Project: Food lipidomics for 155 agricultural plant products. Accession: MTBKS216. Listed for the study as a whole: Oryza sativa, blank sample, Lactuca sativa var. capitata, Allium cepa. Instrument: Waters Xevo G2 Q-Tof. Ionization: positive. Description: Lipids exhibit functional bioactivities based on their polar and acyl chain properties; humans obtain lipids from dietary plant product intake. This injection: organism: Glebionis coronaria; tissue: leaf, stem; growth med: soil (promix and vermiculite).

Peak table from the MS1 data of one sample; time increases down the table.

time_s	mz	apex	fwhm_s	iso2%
674	170.129	1.2e3	7	-
674	871.573	1.1e3	9	-
674	893.546	3.8e2	3	-
674	241.206	3.5e2	4	-
674	392.287	3.2e2	3	-
674	691.517	3.3e2	4	-
674	695.462	3.8e2	5	-
674	942.907	7.5e2	5	53
675	170.131	9.5e2	9	-
675	167.034	5.3e2	3	-
675	199.173	3.9e2	2	-
675	409.360	3.1e2	2	-
675	536.436	6.2e2	7	-
675	872.592	6.0e2	2	-
675	111.091	4.2e2	4	-
676	392.278	3.3e2	2	-
676	894.525	3.7e2	2	-
677	445.373	2.9e2	3	-
677	537.448	4.2e2	2	-
677	188.966	3.8e2	1	-
677	1007.904	3.8e2	2	-
678	446.372	3.3e2	3	-
678	758.565	7.8e2	1	-
678	149.019	3.9e2	1	-
678	1193.106	4.4e2	3	-
678	1006.891	4.3e2	2	-
678	125.107	3.8e2	6	-
679	409.382	8.0e2	2	-
679	1007.925	4.6e2	2	-
679	872.599	3.8e2	4	-
679	147.932	1.2e3	6	-
679	171.149	4.7e2	2	-
679	129.103	3.7e2	6	-
679	338.343	3.3e2	2	-
679	190.956	8.7e2	8	-
679	688.499	3.4e2	2	-
680	599.499	5.1e2	3	-
680	716.516	3.6e2	3	-
680	279.169	3.5e2	2	-
680	715.526	4.7e2	3	-
